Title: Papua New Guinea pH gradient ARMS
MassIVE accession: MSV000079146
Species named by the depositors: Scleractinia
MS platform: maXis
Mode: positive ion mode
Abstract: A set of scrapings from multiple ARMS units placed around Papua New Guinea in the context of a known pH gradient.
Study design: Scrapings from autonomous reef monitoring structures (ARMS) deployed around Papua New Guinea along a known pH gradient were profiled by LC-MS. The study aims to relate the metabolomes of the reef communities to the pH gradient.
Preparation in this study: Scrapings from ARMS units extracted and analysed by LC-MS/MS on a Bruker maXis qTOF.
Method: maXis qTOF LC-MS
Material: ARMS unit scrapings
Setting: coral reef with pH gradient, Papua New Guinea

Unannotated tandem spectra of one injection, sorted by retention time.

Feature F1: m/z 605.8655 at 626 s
+++ [above 20% of base peak]: 129.9868, 158.9608, 197.9729, 200.9504, 226.9491, 265.9623, 336.9278
++ [5-20%]: 128.9496, 152.0724, 216.9196, 227.9483, 228.9530, 239.0905, 262.2541, 268.9309, 270.9648, 277.1851, 294.9372, 295.0925, 301.2022, 306.9421, 335.0539, 359.2074, 362.3411, 375.2587, 378.9030, 430.8999, 430.9288, 446.8843, 520.7805, 525.8521, 557.4793, 573.3557, 603.3158, 603.4103, 603.4820

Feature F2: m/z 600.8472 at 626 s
+++ [above 20% of base peak]: 158.9619, 226.9479, 362.9219, 566.8818
++ [5-20%]: 90.9777, 122.0348, 153.0508, 160.9676, 196.1058, 200.9504, 239.0967, 246.9425, 260.9430, 265.9731, 294.9344, 330.2337, 330.9900, 336.9399, 363.9347, 380.9240, 394.8827, 396.8751, 404.9221, 430.9101, 431.9066, 432.9017, 447.9157, 462.8558, 465.2266, 469.9474, 498.9022, 532.3433, 536.2996, 558.5370, 583.3297, 599.3140

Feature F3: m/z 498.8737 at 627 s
+++ [above 20% of base peak]: 158.9633, 226.9485
++ [5-20%]: 90.9749, 159.9668, 160.9626, 162.9458, 228.9500, 234.1161, 237.1098, 294.9333, 298.9212, 310.1513, 441.0640, 495.5606, 496.5720, 496.8291
+ [below 5%]: 158.0270, 176.9738, 335.1669, 497.2187, 497.3207

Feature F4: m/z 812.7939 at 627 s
+++ [above 20% of base peak]: 150.1265, 158.9691, 162.0476, 200.9512, 226.9488, 232.9027, 333.9511, 362.9221, 401.9359, 404.9158, 430.9081, 437.1647, 469.9121, 469.9647, 472.8955, 514.9698, 537.9048, 538.9113, 540.8877, 608.8657, 610.9017, 634.8409, 673.8732, 676.8533
++ [5-20%]: 151.1266, 265.9603, 385.1344, 473.8944, 498.9108, 502.6831, 541.8722, 605.9019, 675.0879, 741.5310, 784.7557, 809.5723

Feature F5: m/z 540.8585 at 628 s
+++ [above 20% of base peak]: 135.0041, 158.9626, 200.9504
++ [5-20%]: 107.9692, 121.0941, 140.9533, 143.0831, 146.1055, 162.0080, 163.1473, 197.9814, 200.8593, 202.9490, 226.9502, 230.9279, 242.0087, 244.2088, 252.8648, 257.2668, 265.9545, 265.9804, 268.9684, 285.3067, 286.3060, 293.1010, 336.9313, 337.9398, 352.8333, 362.9230, 378.9128, 393.1689, 442.2375, 456.8750, 498.3359, 507.3058, 509.7786

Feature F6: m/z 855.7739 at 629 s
+++ [above 20% of base peak]: 121.0920, 158.9628, 200.9482, 217.9215, 226.9493, 243.9414, 329.2345, 346.9701, 378.9038, 379.9190, 430.9157, 444.9536, 446.9060, 447.9072, 448.9001, 469.9286, 498.8815, 514.8939, 515.8753, 566.9294, 582.9340, 655.4017, 838.8304
++ [5-20%]: 242.9269, 336.9308, 364.9846, 419.1559, 447.9982, 512.9153, 541.8891, 566.8820, 583.8681, 750.7604, 787.8181, 803.4462, 853.4185

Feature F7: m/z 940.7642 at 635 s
+++ [above 20% of base peak]: 226.9543, 362.9258, 378.9193, 566.8998
++ [5-20%]: 158.9601, 197.9780, 227.9564, 228.9538, 279.1979, 294.9407, 401.9420, 404.9054, 422.9214, 431.9362, 464.3777, 488.2677, 494.5810, 498.8987, 498.9311, 530.8608, 537.9319, 540.8762, 568.9038, 600.8498, 601.1279, 625.1506, 634.8801, 651.8764, 667.5499, 699.4580, 702.8634, 704.8793, 744.8636, 777.2767, 908.8395, 924.6086

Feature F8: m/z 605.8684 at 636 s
+++ [above 20% of base peak]: 129.9839, 200.9519, 226.9505, 265.9611
++ [5-20%]: 132.9939, 158.9624, 160.9670, 166.0950, 197.9742, 198.9593, 200.8972, 202.9588, 243.9461, 266.9699, 268.9416, 282.3513, 298.9133, 310.9418, 320.1460, 333.9513, 336.9347, 362.9328, 378.9190, 406.8995, 437.9233, 438.3482, 469.1034, 524.2120, 526.2417, 544.4342, 546.4374, 570.3784, 572.8574, 573.3052, 602.4384, 603.4402

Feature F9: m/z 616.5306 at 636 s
+++ [above 20% of base peak]: 147.9549, 159.9813, 218.9169, 226.9572, 227.9660, 230.9354, 256.9653, 258.9118, 270.9843, 281.1387, 291.1571, 313.2751, 320.2172, 329.2401, 336.9220, 345.9979, 366.9056, 388.3560, 392.1145, 394.2296, 413.0366, 419.3576, 435.1083, 438.3565, 447.8999, 456.8438, 459.8775, 462.8784, 465.2106, 515.3670, 571.8527, 583.8846, 584.4041, 601.5594, 613.4102, 614.3865

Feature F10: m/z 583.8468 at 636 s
+++ [above 20% of base peak]: 121.1023, 150.1290, 226.9514, 227.9600, 242.9231, 243.9438, 311.9295, 312.9616, 362.9280, 366.9056, 395.8910, 538.4419
++ [5-20%]: 123.1153, 135.0004, 158.9648, 159.9636, 185.1349, 189.1683, 200.9480, 243.2102, 276.9432, 294.9489, 310.9087, 312.9300, 336.9302, 343.2345, 378.9024, 379.9191, 413.3036, 421.8969, 422.8990, 447.8830, 447.9125, 498.9078, 537.8925, 581.9290

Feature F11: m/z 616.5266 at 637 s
+++ [above 20% of base peak]: 158.9650, 177.0887, 197.0696, 197.9703, 200.9580, 209.0732, 217.0821, 226.9491, 280.8901, 294.9301, 317.2414, 320.8602, 328.8988, 336.9273, 342.0057, 352.9044, 394.8756, 399.2457, 406.9172, 414.0500, 419.0826, 430.9106, 446.9037, 447.8930, 460.3401, 524.8334, 541.8939, 545.2764, 551.4000, 565.4615, 583.8956, 584.4055, 612.9335, 614.4816, 614.5461, 614.8763

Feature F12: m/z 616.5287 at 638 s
+++ [above 20% of base peak]: 136.1112, 158.9636, 216.9220, 226.9546, 239.9647, 242.9272, 249.1737, 257.2425, 259.1452, 259.9211, 263.1331, 264.2545, 265.9947, 267.2067, 294.9417, 321.1862, 321.8642, 326.0983, 363.9263, 395.8944, 398.8817, 408.8845, 419.1130, 421.2057, 464.9009, 465.2014, 493.5119, 521.7536, 575.4316, 582.3796, 584.3984, 598.8915, 604.8774, 613.4044, 613.5128, 613.9023

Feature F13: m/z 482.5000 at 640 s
+++ [above 20% of base peak]: 226.2519, 254.2789, 258.2774, 480.5138
++ [5-20%]: 129.9852, 158.9656, 181.0923, 191.9358, 193.0900, 199.0955, 200.9447, 226.9468, 228.2371, 230.9229, 236.1050, 240.2693, 255.2905, 256.2779, 256.7893, 257.2584, 259.2789, 287.3082, 295.2082, 344.8876, 394.4502, 424.2416, 433.6599, 441.2439, 441.3275, 464.5144, 465.5222, 466.5258, 467.5219, 480.2414, 480.3112

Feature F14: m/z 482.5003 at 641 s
+++ [above 20% of base peak]: 226.2482, 254.2840, 258.2750, 464.5237, 480.5134
++ [5-20%]: 90.9749, 116.0558, 124.0427, 162.9448, 228.2393, 229.2235, 230.0666, 230.2431, 232.0585, 238.0786, 240.2607, 242.2953, 255.2784, 264.9344, 265.9622, 267.1547, 268.2956, 270.3160, 272.2861, 282.3214, 283.3130, 287.3219, 349.1550, 352.3903, 450.7595, 465.5200, 466.5170, 466.7695, 478.5205, 479.0343, 480.8044

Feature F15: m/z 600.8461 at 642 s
+++ [above 20% of base peak]: 158.9680, 226.9501, 242.9295, 362.9281, 430.9114
++ [5-20%]: 136.0730, 145.1000, 159.9685, 195.1086, 200.9449, 216.9218, 218.9137, 251.1915, 294.9500, 298.9157, 310.9190, 330.9898, 349.2740, 379.2750, 381.2931, 396.9564, 430.9829, 433.2541, 489.8889, 496.9044, 498.8943, 516.9733, 519.8824, 532.0596, 533.4193, 540.9147, 557.3019, 570.8720, 572.8280, 598.4113, 598.4996

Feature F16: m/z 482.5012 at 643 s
+++ [above 20% of base peak]: 254.2827, 480.5130
++ [5-20%]: 137.0616, 158.9735, 170.1489, 212.2374, 216.9251, 226.2524, 226.9536, 228.2276, 232.2499, 240.0668, 241.2647, 254.7910, 255.2859, 256.2576, 258.2766, 258.3134, 259.2802, 265.9708, 268.2926, 282.3128, 286.3157, 296.3383, 310.1585, 310.3408, 336.9257, 347.3950, 350.7005, 352.9664, 400.1076, 414.2955, 456.2316, 464.5131, 465.5276, 480.5807

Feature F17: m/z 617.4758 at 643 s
+++ [above 20% of base peak]: 92.9906, 109.0977, 129.9855, 136.1126, 146.1016, 158.9628, 176.1482, 183.1230, 197.9799, 200.9476, 226.9478, 226.9748, 265.9580, 280.9252, 282.2778, 313.2646, 336.9220, 339.2875, 343.2161, 345.1397, 352.9066, 361.2590, 389.8557, 391.2520, 401.9329, 404.9309, 442.8097, 464.8759, 482.3993, 487.4143, 530.8630, 553.3585, 582.9041, 583.3751, 615.3441, 615.3786

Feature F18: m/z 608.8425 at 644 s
+++ [above 20% of base peak]: 200.9501, 226.9506, 336.9268, 404.9167
++ [5-20%]: 158.9716, 187.1108, 197.9698, 201.9528, 202.9609, 228.9669, 243.9420, 265.9655, 270.9775, 294.9458, 334.1647, 336.9764, 341.2047, 362.9125, 379.9178, 391.9279, 401.9269, 402.9254, 404.2608, 405.9196, 406.9101, 432.9384, 443.9395, 447.9067, 472.9025, 492.8258, 540.8598, 583.8681, 583.9078, 606.4046, 606.5964, 606.8762

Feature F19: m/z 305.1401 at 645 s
+++ [above 20% of base peak]: 118.8424, 189.1466, 250.0654, 263.1673, 271.1235, 276.1538, 290.1645, 291.1722

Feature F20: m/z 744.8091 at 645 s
+++ [above 20% of base peak]: 158.9635, 226.9525, 265.9590, 289.2160, 336.9255, 401.9376, 430.9149, 443.9382, 469.9294, 472.9002, 540.8901, 715.8778
++ [5-20%]: 175.9411, 198.9767, 200.9526, 294.1543, 294.9413, 310.9087, 402.9483, 405.9238, 466.2212, 470.9160, 472.3129, 475.4278, 476.4785, 498.8919, 515.8943, 524.8651, 537.9168, 583.8761, 608.8689, 613.0071, 675.5983, 684.9936, 703.4509, 703.8943

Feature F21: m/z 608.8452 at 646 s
+++ [above 20% of base peak]: 200.9496, 226.9521, 265.9579, 336.9253, 337.9303, 362.9362, 404.9100
++ [5-20%]: 129.9853, 158.9595, 201.1216, 202.9575, 227.9646, 228.9603, 243.0935, 266.9634, 334.2093, 334.9246, 335.9452, 354.8960, 363.9435, 379.9051, 379.9323, 402.9428, 406.9692, 430.9117, 447.9054, 471.2797, 472.8926, 514.1826, 522.0920, 540.8887, 582.8810, 583.6790, 590.6763, 606.3900, 606.8976

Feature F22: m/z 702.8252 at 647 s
+++ [above 20% of base peak]: 226.9496, 294.9370, 362.9249
++ [5-20%]: 158.9621, 430.9156, 498.8975
+ [below 5%]: 227.9526, 296.9352

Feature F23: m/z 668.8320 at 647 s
+++ [above 20% of base peak]: 90.9760, 158.9647, 226.9487, 362.9239, 430.9120, 566.8787, 601.5145
++ [5-20%]: 200.9460, 227.9541, 284.1740, 294.9334, 323.1375, 363.9358, 364.9179, 379.9000, 396.8875, 397.3101, 410.2466, 432.9441, 437.1740, 444.2220, 447.3651, 469.3662, 472.9004, 498.8881, 499.9060, 532.8956, 567.8851, 590.4761, 598.8428, 634.8559, 636.8747, 665.3972, 665.8084, 666.3809, 666.5535

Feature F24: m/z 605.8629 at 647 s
+++ [above 20% of base peak]: 200.9524, 226.9502, 265.9626, 336.9259, 404.9113, 430.9013, 603.3992
++ [5-20%]: 129.9908, 135.0546, 158.9644, 249.1779, 279.1939, 294.9393, 298.3017, 310.9200, 333.9398, 334.9465, 337.9387, 354.8949, 362.9335, 378.9232, 401.9350, 433.3251, 433.3707, 469.9113, 471.9179, 498.9120, 514.8942, 535.4669, 540.8939, 544.5358, 545.5580, 562.3829, 602.4570, 602.5040, 603.5370

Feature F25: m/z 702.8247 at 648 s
+++ [above 20% of base peak]: 226.9501, 362.9230
++ [5-20%]: 158.9633, 294.9379, 430.9118

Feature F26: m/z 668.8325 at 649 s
+++ [above 20% of base peak]: 158.9654, 226.9507, 362.9236, 430.9097, 566.8838
++ [5-20%]: 150.1294, 154.0796, 159.9673, 218.9239, 227.9511, 243.9439, 249.1499, 294.9401, 296.9355, 363.0207, 381.1505, 394.8830, 404.9193, 420.8597, 432.9090, 447.9044, 462.8762, 466.2202, 470.3761, 482.5087, 483.4184, 488.8023, 502.8762, 533.1718, 536.8591, 574.8452, 599.9007, 600.4565, 634.8701, 652.6213, 665.7682

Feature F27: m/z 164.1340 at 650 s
+++ [above 20% of base peak]: 120.0806, 121.0899, 134.0958, 135.1043, 136.1087, 148.1152, 149.1177
++ [5-20%]: 91.0656, 105.0691, 107.0715, 108.0809, 114.0494, 132.0766, 146.0743, 146.0959, 150.1250

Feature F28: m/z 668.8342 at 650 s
+++ [above 20% of base peak]: 158.9645, 226.9493, 294.9361, 362.9220, 430.9155, 498.8986, 566.8845, 634.8925
++ [5-20%]: 150.1257, 218.9186, 326.9024, 331.2491, 363.9285, 379.9015, 401.9305, 404.3000, 434.0811, 437.8750, 459.3074, 462.1182, 462.8937, 467.1759, 482.5494, 483.5292, 498.9539, 499.9300, 502.8735, 521.3878, 565.2818, 567.8726, 601.5062, 603.5098, 638.8826, 665.5237, 666.6793, 666.7719

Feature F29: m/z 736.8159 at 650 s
+++ [above 20% of base peak]: 158.9647, 200.9466, 226.9506, 227.9948, 294.9370, 362.9230, 364.9403, 381.2836, 430.9182, 498.8852, 566.8916, 634.8719, 702.8598
++ [5-20%]: 150.1334, 227.9137, 227.9634, 228.9500, 242.9230, 285.1086, 295.9324, 309.1200, 378.8897, 394.8756, 448.9551, 452.2799, 464.8345, 464.9032, 464.9332, 544.4310, 602.2884, 635.8776, 638.8505, 666.8129, 693.8564, 734.5178, 734.5721

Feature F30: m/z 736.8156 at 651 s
+++ [above 20% of base peak]: 158.9631, 226.9520, 362.9253, 430.9104, 498.8907
++ [5-20%]: 129.9826, 200.9487, 249.1621, 265.9664, 266.9832, 294.9341, 317.1657, 321.1299, 372.9651, 397.0045, 431.9124, 432.3767, 447.8869, 464.3564, 469.9117, 472.9133, 525.2918, 530.8657, 531.8759, 532.1330, 532.8816, 556.8320, 566.8738, 570.8718, 599.5002, 602.9697, 635.8823, 637.1707, 685.4960, 702.8598, 702.9200

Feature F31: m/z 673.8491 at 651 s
+++ [above 20% of base peak]: 200.9492, 226.9488, 265.9593, 336.9257, 401.9395
++ [5-20%]: 90.9769, 129.9868, 150.1239, 158.9604, 195.0986, 243.9498, 266.9636, 268.9331, 323.1802, 334.9671, 362.9257, 378.9229, 404.9194, 406.9035, 418.2339, 424.0620, 427.9724, 430.8799, 443.8569, 446.8916, 464.8840, 469.3574, 470.3668, 470.3970, 475.8817, 549.3947, 579.9373, 602.1979, 605.4548, 610.0126, 641.4529

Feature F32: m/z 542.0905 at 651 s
+++ [above 20% of base peak]: 200.9520, 309.2482
++ [5-20%]: 141.8331, 145.1107, 146.1001, 158.9618, 163.0323, 171.1116, 174.0213, 200.9957, 201.9487, 204.0640, 211.1484, 226.9515, 243.9342, 266.1936, 268.9608, 273.0429, 273.1711, 294.8605, 302.2052, 303.0742, 310.9233, 352.8207, 378.9268, 390.2290, 393.2226, 403.2105, 407.2809, 434.1953, 471.2391, 485.3625, 486.4153, 507.3038, 540.3361, 540.4286

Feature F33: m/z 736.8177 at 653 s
+++ [above 20% of base peak]: 158.9634, 226.9499, 362.9241, 430.9165, 498.8965, 566.8992, 634.8448
++ [5-20%]: 135.0043, 222.9774, 243.9376, 278.1752, 294.9381, 296.9434, 308.9523, 327.9145, 336.1827, 382.3066, 400.2010, 404.9247, 421.2573, 430.9730, 431.9159, 460.8743, 464.9140, 469.9160, 480.3096, 598.8406, 634.8613, 667.6199, 668.5258, 671.3795, 679.5206, 701.3261, 702.8661, 703.8329, 734.7016

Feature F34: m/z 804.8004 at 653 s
+++ [above 20% of base peak]: 158.9658, 226.9500, 294.9353, 362.9268, 430.9143, 502.9140, 566.8744, 634.8715
++ [5-20%]: 216.9122, 227.9558, 228.9636, 244.9311, 255.9345, 265.9594, 326.8702, 352.8972, 363.9249, 431.9067, 435.3012, 447.8967, 463.8828, 466.0499, 469.3424, 498.9105, 499.8944, 533.1231, 533.8586, 537.8943, 583.8720, 619.4748, 648.8717, 668.4537, 702.8612, 770.9180, 801.6992, 802.5763

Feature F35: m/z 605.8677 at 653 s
+++ [above 20% of base peak]: 129.9871, 158.9640, 197.9751, 200.9495, 226.9517, 265.9606, 336.9201
++ [5-20%]: 184.9146, 221.9711, 227.9589, 234.8948, 235.0748, 280.2570, 311.9188, 318.1711, 352.8860, 361.1852, 364.0692, 366.0465, 366.8923, 378.9132, 379.9133, 404.9247, 405.2491, 419.3070, 430.9110, 434.8944, 451.1677, 459.3546, 502.8917, 545.3373, 546.3090, 569.8765, 602.5769, 603.3735, 603.4108

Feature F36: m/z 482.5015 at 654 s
+++ [above 20% of base peak]: 90.9807, 158.9635, 172.1119, 175.9581, 197.9687, 226.0411, 226.2541, 226.9546, 227.2575, 228.9949, 240.0514, 240.2641, 254.2849, 255.2900, 256.2831, 258.2848, 269.3129, 280.9953, 282.3145, 283.3183, 286.3133, 296.3418, 329.2402, 343.9355, 344.2751, 347.2430, 350.9596, 352.3909, 354.2014, 366.4103, 413.2754, 439.3448, 462.4980, 464.5211, 465.5200, 480.5129

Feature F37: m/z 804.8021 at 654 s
+++ [above 20% of base peak]: 226.9499, 430.9179, 431.9143, 498.8988
++ [5-20%]: 143.1173, 158.9692, 177.1269, 227.9541, 243.9399, 256.9654, 294.9354, 326.9044, 328.0677, 362.9279, 363.9251, 404.9029, 432.9028, 457.3929, 464.8889, 495.5841, 533.8477, 540.8878, 566.8988, 576.9183, 608.8792, 634.8751, 638.8815, 667.0432, 667.5778, 669.5229, 702.8650, 706.8431, 728.8214, 801.4951, 802.6201, 802.6732

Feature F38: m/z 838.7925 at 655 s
+++ [above 20% of base peak]: 226.9511, 362.9268, 430.9136
++ [5-20%]: 158.9619, 294.9394, 296.9370, 431.9140, 498.8986, 499.8534, 566.8871, 634.8955, 702.8557
+ [below 5%]: 90.9747, 161.2039, 173.0760, 227.9502, 253.1472, 295.7106, 427.2386, 430.1436, 432.9151, 432.9450, 498.9446, 500.8949, 502.8881, 549.2910, 568.9039, 741.8895

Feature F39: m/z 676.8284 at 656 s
+++ [above 20% of base peak]: 226.9537, 265.9627, 336.9262, 402.9427, 404.9136, 472.9046, 540.8839
++ [5-20%]: 98.0646, 158.9638, 159.9717, 200.9521, 244.9583, 270.9697, 289.8976, 319.2161, 352.8866, 362.9259, 374.9611, 375.9445, 379.9093, 401.9365, 406.1277, 469.9197, 469.9581, 472.9540, 498.9106, 509.2409, 511.9150, 540.9227, 583.8585, 583.9019, 597.2452, 610.8821, 614.5571, 616.4135, 650.8643

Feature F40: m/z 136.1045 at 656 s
+++ [above 20% of base peak]: 106.0663, 120.0794, 121.0883
++ [5-20%]: 122.0926, 134.0945
+ [below 5%]: 132.0837
